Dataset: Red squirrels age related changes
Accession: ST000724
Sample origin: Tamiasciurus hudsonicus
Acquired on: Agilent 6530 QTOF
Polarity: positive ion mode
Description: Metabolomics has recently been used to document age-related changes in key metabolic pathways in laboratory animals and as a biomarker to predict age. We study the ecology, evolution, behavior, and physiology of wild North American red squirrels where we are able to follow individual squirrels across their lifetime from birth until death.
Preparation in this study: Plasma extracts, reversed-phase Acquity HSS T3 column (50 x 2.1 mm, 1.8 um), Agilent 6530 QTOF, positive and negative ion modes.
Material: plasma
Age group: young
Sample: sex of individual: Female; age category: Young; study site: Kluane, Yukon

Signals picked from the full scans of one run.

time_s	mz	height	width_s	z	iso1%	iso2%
1395	611.425	2.7e3	7	-	-	-
1395	399.254	2.5e3	4	-	-	-
1395	647.456	2.5e3	3	1	46	59
1395	673.481	1.9e3	2	-	-	-
1395	924.722	1.8e3	3	-	-	-
1395	525.382	1.7e3	10	-	-	-
1395	792.523	2.1e3	3	-	-	-
1395	203.144	1.8e3	5	-	-	-
1396	796.549	5.8e3	5	1	48	-
1396	583.367	4.5e3	5	1	42	-
1396	567.374	4.3e3	3	-	-	-
1396	144.973	2.4e3	5	-	-	-
1396	569.386	7.5e3	3	1	34	-
1396	875.710	4.9e3	55	-	-	-
1396	774.568	3.4e3	3	1	47	-
1396	810.546	3.1e3	11	1	50	-
1396	904.745	2.1e3	4	-	-	-
1396	167.067	1.9e3	6	-	-	-
1396	441.280	1.7e3	4	-	-	-
1397	865.708	2.3e3	10	-	-	-
1397	669.553	2.5e3	17	-	-	-
1398	433.267	5.5e3	3	-	-	-
1398	675.677	3.9e3	3	-	-	-
1398	422.293	2.4e3	3	-	-	-
1398	170.986	1.6e3	16	-	-	-
1398	687.553	6.4e3	13	1	49	-
1398	383.399	4.1e3	3	1	28	-
1398	538.389	3.5e3	3	-	-	-
1398	396.256	1.8e3	3	-	-	-
1398	409.328	1.8e3	4	-	-	-
1398	440.268	1.8e3	4	-	-	-
1398	304.938	1.7e3	5	-	-	-
1398	539.385	1.7e3	6	-	-	-
1399	408.243	4.7e3	3	-	-	-
1399	349.244	4.3e3	3	-	-	-
1399	392.240	2.4e3	3	-	-	-
1399	864.574	2.2e3	5	-	-	-
1399	410.239	2.1e3	3	-	-	-
1399	318.680	1.6e3	4	-	-	-
1399	614.375	5.0e3	4	-	-	-
1399	267.268	2.1e3	11	-	-	-
1399	611.424	1.8e3	3	-	-	-
1400	423.317	5.7e3	3	-	-	-
1400	630.367	5.5e3	4	1	38	-
1400	401.341	4.7e3	4	-	-	-
1400	822.563	2.2e3	13	-	-	-
1400	428.771	2.1e3	7	-	-	-
1400	818.586	5.4e3	13	1	50	-
1400	553.408	4.9e3	4	1	37	-
1400	129.978	2.4e3	62	-	-	-
1400	527.345	1.8e3	4	-	-	-
1400	426.754	1.8e3	12	-	-	-
1401	345.279	4.0e3	3	-	-	-
1401	146.958	2.1e3	18	-	-	-
1401	606.450	4.8e3	4	-	-	-
1401	628.434	3.0e3	5	-	-	-
1401	794.533	2.6e3	9	-	-	-
1401	144.065	2.4e3	7	-	-	-
1401	708.468	2.1e3	5	2	87	-
1401	479.969	1.9e3	3	-	-	-
1402	343.261	3.6e3	4	1	28	-
1402	686.449	3.3e3	4	2	89	-
1402	180.118	2.7e3	4	-	-	-
1402	815.605	1.9e3	4	-	-	-
1402	321.278	7.6e3	4	1	21	-
1402	664.436	4.4e3	4	2	71	-
1402	167.009	4.4e3	38	-	-	-
1402	450.621	1.7e3	2	3	107	-
1402	661.956	1.6e3	3	2	90	-
1403	642.422	6.1e3	2	2	68	-
1403	639.942	2.4e3	2	-	-	-
1403	620.410	6.8e3	3	2	71	-
1403	680.516	2.8e3	3	1	49	-
1403	617.930	2.7e3	3	2	93	-
1403	506.360	1.7e3	8	-	-	-
1404	595.918	3.1e3	3	2	74	-
1404	155.114	3.1e3	2	-	-	-
1404	812.553	2.7e3	5	1	49	-
1404	517.339	1.8e3	3	-	-	-
1404	196.134	1.8e3	3	-	-	-
1404	427.764	5.1e3	6	2	48	-
1404	772.550	3.5e3	8	1	56	-
1404	573.905	3.4e3	3	2	72	-
1405	554.372	8.6e3	3	2	63	-
1405	551.892	3.7e3	3	2	83	-
1405	555.382	2.1e3	3	-	-	-
1405	577.403	2.1e3	3	-	-	-
1405	532.359	7.9e3	3	2	55	-
1405	529.880	2.9e3	4	2	67	-
1405	579.424	2.5e3	4	-	-	-
1405	719.564	1.8e3	6	-	-	-
1406	510.345	6.1e3	3	2	58	-
1406	139.983	3.0e3	47	-	-	-
1406	820.551	3.0e3	16	-	-	-
1406	876.712	2.8e3	30	-	-	-
1406	798.563	2.4e3	17	1	60	-
1406	305.018	2.1e3	20	-	-	-
1406	842.590	6.0e3	5	1	44	34
1406	864.573	5.7e3	5	-	-	-
1406	488.333	4.7e3	3	1	24	-
1406	419.314	3.1e3	8	1	36	-
1406	485.852	1.8e3	3	-	-	-
1406	267.270	1.6e3	4	-	-	-
1407	466.322	4.1e3	3	2	46	-
1407	865.704	2.6e3	8	1	48	-
1407	440.774	2.4e3	12	-	-	-
1407	507.870	2.0e3	4	-	-	-
1407	923.724	1.8e3	25	-	-	-
1407	864.711	6.0e3	49	-	-	-
1407	444.304	2.9e3	3	2	53	-
1407	866.595	2.5e3	9	1	46	29
1407	369.351	2.3e3	19	-	-	-
1407	464.374	2.2e3	8	-	-	-
1408	862.554	3.2e3	5	-	-	-
1408	419.319	2.9e3	8	-	-	-
1408	97.969	2.7e3	56	-	-	-
1408	821.577	2.5e3	5	-	-	-
1408	883.767	1.8e3	37	-	-	-
1408	185.108	3.0e3	58	-	-	-
1408	571.397	2.8e3	2	-	-	-
1408	661.530	2.0e3	6	1	60	-
1408	672.576	1.8e3	28	-	-	-
1408	844.590	1.7e3	15	-	-	-
1408	905.741	1.6e3	19	-	-	-
1409	290.928	2.2e3	17	-	-	-
1409	777.574	1.7e3	3	-	-	-
1409	170.983	1.8e3	4	-	-	-
1410	297.279	7.1e3	3	1	22	-
1410	188.629	6.5e3	2	2	21	-
1410	616.432	5.7e3	4	1	42	-
1410	671.572	3.4e3	47	-	-	-
1410	316.703	3.4e3	4	-	-	-
1410	879.740	2.4e3	14	-	-	-
1410	691.539	1.8e3	4	1	39	-
1410	859.545	1.7e3	20	1	77	-
1410	168.116	5.8e3	4	-	-	-
1411	817.595	3.2e3	6	-	-	-
1411	536.400	2.1e3	2	-	-	-
1411	503.377	2.4e3	3	-	-	-
1411	601.478	1.7e3	4	-	-	-
1412	526.361	4.3e3	5	1	41	-
1412	741.556	4.3e3	4	1	58	-
1412	390.257	2.4e3	5	2	46	-
1412	763.540	2.4e3	4	-	-	-
1412	865.707	2.0e3	6	-	-	-
1412	557.442	1.7e3	4	-	-	-
1413	569.388	3.4e3	4	1	48	-
1413	214.988	3.2e3	56	1	26	-
1414	585.381	5.2e3	4	-	-	-
1414	483.350	1.7e3	4	-	-	-
1414	865.577	1.7e3	6	-	-	-
1414	608.466	4.7e3	4	1	46	-
1415	455.316	4.4e3	9	1	32	-
1415	630.447	2.1e3	4	-	-	-
1415	802.598	3.5e3	4	1	60	25
1415	110.009	3.2e3	56	-	-	-
1415	290.928	2.4e3	19	-	-	-
1415	927.739	2.0e3	24	-	-	-
1415	420.775	1.8e3	4	-	-	-
1415	883.761	1.7e3	4	-	-	-
1416	798.565	2.5e3	9	-	-	-
1416	421.321	2.2e3	6	-	-	-
1416	881.752	2.0e3	40	-	-	-
1416	271.680	3.7e3	5	-	-	-
1416	912.602	3.2e3	4	1	64	19
1416	723.502	2.9e3	4	-	-	-
1416	707.567	1.8e3	6	1	55	-
1417	547.335	2.8e3	3	-	-	-
1417	167.069	2.3e3	14	-	-	-
1417	756.558	2.2e3	4	-	-	-
1417	817.590	1.9e3	5	-	-	-
1417	169.100	1.7e3	8	-	-	-
1417	926.739	3.6e3	22	-	-	-
1417	579.439	3.4e3	12	1	52	-
1417	595.419	2.8e3	4	1	39	-
1418	385.344	2.1e3	3	-	-	-
1418	669.543	1.8e3	6	-	-	-
1419	567.372	6.4e3	5	1	34	25
1419	425.343	4.0e3	4	1	38	-
1419	187.983	2.4e3	56	-	-	-
1419	340.358	1.6e3	2	-	-	-
1419	142.990	6.7e3	56	-	-	-
1419	185.988	3.4e3	46	-	-	-
1419	551.376	3.2e3	5	-	-	-
1419	848.579	2.5e3	4	-	-	-
1419	865.574	2.2e3	3	-	-	-
1419	772.548	2.0e3	5	-	-	-
1419	386.751	1.8e3	4	-	-	-
1420	705.557	5.1e3	4	-	-	-
1420	357.251	5.1e3	4	2	41	-
1420	451.289	4.1e3	3	-	-	-
1420	727.538	2.6e3	4	1	55	-
1420	796.551	2.4e3	4	1	62	-
1420	304.942	1.8e3	10	-	-	-
1420	452.286	1.7e3	4	-	-	-
1420	794.538	1.7e3	6	1	75	-
1420	850.694	3.4e3	18	-	-	-
1420	351.257	2.6e3	3	-	-	-
1420	272.948	2.2e3	17	-	-	-
1420	372.257	2.1e3	4	-	-	-
1420	883.771	1.8e3	13	-	-	-
1420	748.552	1.6e3	6	-	-	-
1421	925.744	5.7e3	40	-	-	-
1421	147.953	3.5e3	22	-	-	-
1421	128.957	2.1e3	14	-	-	-
1421	64.016	2.4e3	39	-	-	-
1421	159.000	2.0e3	24	-	-	-
1422	101.965	7.1e3	56	-	-	-
1422	608.998	3.0e3	70	-	-	-
1422	144.968	2.9e3	33	-	-	-
1422	566.419	2.1e3	4	-	-	-
1422	688.407	1.7e3	4	1	53	-
1422	550.416	1.7e3	3	-	-	-
1422	332.697	1.7e3	3	-	-	-
1423	126.986	4.1e3	55	-	-	-
1423	517.389	3.0e3	4	-	-	-
1423	139.985	2.8e3	7	-	-	-
1423	146.958	2.0e3	23	-	-	-
1423	176.953	4.3e3	56	-	-	-
1423	188.979	3.3e3	56	-	-	-
1423	927.742	2.1e3	9	-	-	-
1424	98.962	3.3e3	57	-	-	-
1424	740.562	2.7e3	3	1	51	-
1424	92.967	2.5e3	56	-	-	-
1424	437.359	2.0e3	3	-	-	-
1424	581.454	4.4e3	11	1	42	-
1424	453.338	2.6e3	10	-	-	-
1424	304.942	2.2e3	9	-	-	-
1424	825.691	1.8e3	7	-	-	-
1425	305.019	2.2e3	15	-	-	-
1425	750.542	4.4e3	5	1	53	-
1425	848.574	3.3e3	7	-	-	-
1425	820.548	2.4e3	7	1	64	-
1425	728.530	2.4e3	5	-	-	-
1426	846.565	5.5e3	5	1	51	-
1426	824.577	4.5e3	7	1	50	-
1426	379.245	4.3e3	4	2	50	-
1426	862.563	4.2e3	3	1	53	-
1426	492.409	5.1e3	4	1	28	-
1426	971.741	4.6e3	3	1	60	31
1426	636.454	2.5e3	4	1	56	-
1426	644.433	2.1e3	3	-	-	-
1427	822.563	6.7e3	8	1	48	-
1427	520.440	4.9e3	4	1	37	-
1427	475.379	3.7e3	2	-	-	-
1427	122.977	3.2e3	15	-	-	-
1427	170.984	1.8e3	24	-	-	-
1427	859.532	1.8e3	21	-	-	-
1427	858.499	1.7e3	5	-	-	-
1427	765.552	1.7e3	7	-	-	-
1427	173.962	8.3e3	66	-	-	-
1427	408.748	4.5e3	4	2	65	-
1427	133.930	3.9e3	57	-	-	-
1427	884.606	2.7e3	4	1	59	-
1427	859.518	1.9e3	5	1	73	-
1428	406.760	3.3e3	4	2	62	-
1428	380.269	4.3e3	3	2	52	-
1429	174.958	7.2e3	56	-	-	-
1429	169.984	6.3e3	56	-	-	-
1429	138.972	5.1e3	48	-	-	-
1429	469.333	4.9e3	5	1	34	-
1429	167.010	4.7e3	30	-	-	-
1429	113.976	3.8e3	52	-	-	-
1429	167.069	2.2e3	13	-	-	-
1429	919.711	1.7e3	23	-	-	-
1429	731.570	1.6e3	3	-	-	-
1429	924.798	4.4e3	21	-	-	-
1429	926.736	3.7e3	7	-	-	-
1429	599.436	2.5e3	3	-	-	-
1429	318.953	1.9e3	4	-	-	-
1430	896.771	7.7e3	22	1	70	34
1430	159.982	5.9e3	56	-	-	-
1430	116.986	5.6e3	57	-	-	-
1430	879.744	3.5e3	25	1	66	-
1430	910.786	1.9e3	23	1	86	-
1430	318.949	1.8e3	26	-	-	-
1430	917.704	4.4e3	28	1	60	-
1430	143.030	4.1e3	98	-	-	-
1430	272.948	2.5e3	5	-	-	-
1430	170.987	1.9e3	5	-	-	-
1431	849.693	6.2e3	23	1	58	38
1431	155.003	3.1e3	55	-	-	-
1431	848.573	2.3e3	3	-	-	-
1431	182.970	6.7e3	50	-	-	-
1431	205.987	3.1e3	67	-	-	-
1431	135.926	3.0e3	57	-	-	-
1431	773.517	2.6e3	2	-	-	-
1432	776.525	6.8e3	2	1	48	-
1432	481.370	6.1e3	3	-	-	-
1432	705.578	4.7e3	7	1	52	-
1432	741.550	4.5e3	3	1	53	-
1432	393.757	3.9e3	4	2	54	-
1432	373.244	3.8e3	3	-	-	-
1432	769.506	2.8e3	3	-	-	-
1432	762.562	2.4e3	5	-	-	-
1432	394.758	2.2e3	3	-	-	-
1432	808.573	2.1e3	14	-	-	-
1432	396.751	1.8e3	2	-	-	-
1432	921.752	1.8e3	14	1	88	-
1432	708.533	1.8e3	3	-	-	-
1432	738.542	1.6e3	3	-	-	-
1432	459.383	2.4e3	3	-	-	-
1432	128.970	1.7e3	4	-	-	-
1433	719.570	8.7e3	4	1	40	-
1433	637.953	1.7e3	2	-	-	-
1434	585.359	8.5e3	4	1	36	-
1434	578.451	8.4e3	4	1	37	-
1434	727.573	5.8e3	3	1	49	-
1434	637.373	5.6e3	3	-	-	-
1434	74.097	4.7e3	4	-	-	-
1434	627.341	4.2e3	7	1	47	-
1434	647.330	3.1e3	4	-	-	-
1434	608.463	2.3e3	3	1	48	-
1434	676.525	2.1e3	4	-	-	-
1434	689.326	2.0e3	5	1	59	-
1434	263.682	1.9e3	3	-	-	-
1434	524.369	1.9e3	13	-	-	-
1434	343.191	1.8e3	5	-	-	-
1434	189.637	1.8e3	3	-	-	-
1434	631.355	8.0e3	3	1	39	-
1434	313.691	7.0e3	6	2	38	-
1434	575.361	6.8e3	3	2	63	-
1434	322.680	6.5e3	4	2	41	-
1434	434.142	3.9e3	4	1	46	-
1434	688.331	3.7e3	3	-	-	-
1434	847.557	3.1e3	3	-	-	-
1434	642.322	2.3e3	4	-	-	-
1434	652.329	2.3e3	4	-	-	-
1434	442.320	2.1e3	2	-	-	-
1434	335.191	2.1e3	5	2	50	-
1434	851.552	2.1e3	5	-	-	-
1434	588.373	1.7e3	3	-	-	-
1435	323.676	3.6e3	4	-	-	-
1435	576.864	2.9e3	3	-	-	-
1435	379.216	2.6e3	3	-	-	-
1435	861.069	2.1e3	2	2	104	-
1435	574.361	2.0e3	4	2	67	-
1435	868.569	1.7e3	3	-	-	-
1435	590.476	2.8e3	7	-	-	-
1435	960.648	1.8e3	3	2	111	-
1436	537.414	2.8e3	5	-	-	-
1436	626.330	4.9e3	5	-	-	-
1436	567.868	4.7e3	5	-	-	-
1436	827.070	3.1e3	3	-	-	-
1436	952.150	3.0e3	3	2	125	-
1436	386.122	3.0e3	4	-	-	-
1436	568.864	2.2e3	5	-	-	-
1437	672.336	6.8e3	4	1	50	-
1437	622.479	4.8e3	4	1	39	-
1437	562.450	3.4e3	5	1	50	-
1437	916.529	2.9e3	3	1	60	43
1437	561.368	2.2e3	3	-	-	-
1437	630.317	1.8e3	2	-	-	-
1437	983.732	8.8e3	4	1	71	32
1437	550.882	8.8e3	3	2	52	-
1437	615.360	8.7e3	4	-	-	-
1437	314.682	7.2e3	4	2	41	-
1437	315.680	3.8e3	4	2	34	-
1437	305.695	3.7e3	4	2	36	-
1437	752.524	3.3e3	7	1	45	-
1437	315.182	3.3e3	4	-	-	-
1437	431.355	2.5e3	4	-	-	-
1438	940.150	7.5e3	3	2	122	-
1438	948.148	2.9e3	3	2	118	-
1438	453.334	2.2e3	5	-	-	-
1438	621.373	2.1e3	5	-	-	-
1439	674.952	6.7e3	3	2	93	-
1439	682.948	3.8e3	4	2	91	-
1439	764.525	3.5e3	5	-	-	-
1439	500.316	3.2e3	5	1	36	-
1439	715.572	3.1e3	6	1	50	-
1439	738.512	3.8e3	5	1	57	-
1439	750.551	1.7e3	3	-	-	-
1440	418.740	7.6e3	5	2	54	-
1440	799.526	5.8e3	5	2	104	-
1440	864.506	4.6e3	5	1	53	-
1440	502.329	4.0e3	4	1	30	-
1440	613.251	2.9e3	6	1	53	-
1440	809.012	1.9e3	4	2	114	-
1440	860.497	6.9e3	6	1	48	49
1440	870.520	5.3e3	6	1	54	-
1440	615.262	4.6e3	5	1	51	-
1440	882.482	3.5e3	6	1	54	63
1440	419.738	3.2e3	5	2	52	-
1440	921.480	2.7e3	6	1	88	52
1440	872.481	2.5e3	5	-	-	-
1440	417.742	2.4e3	6	2	64	-
1440	158.997	1.9e3	7	-	-	-
1440	874.460	1.9e3	5	-	-	-
1441	138.972	3.8e3	14	-	-	-
1441	146.957	1.9e3	10	-	-	-
1441	896.765	4.4e3	6	1	80	36
1441	188.979	3.0e3	13	-	-	-
1441	98.961	3.0e3	14	-	-	-
1441	702.545	2.6e3	5	-	-	-
1441	92.967	2.2e3	12	-	-	-
1442	142.990	6.1e3	13	-	-	-
1442	896.771	5.0e3	4	1	70	31
1442	167.009	4.5e3	14	-	-	-
1442	113.976	3.3e3	14	-	-	-
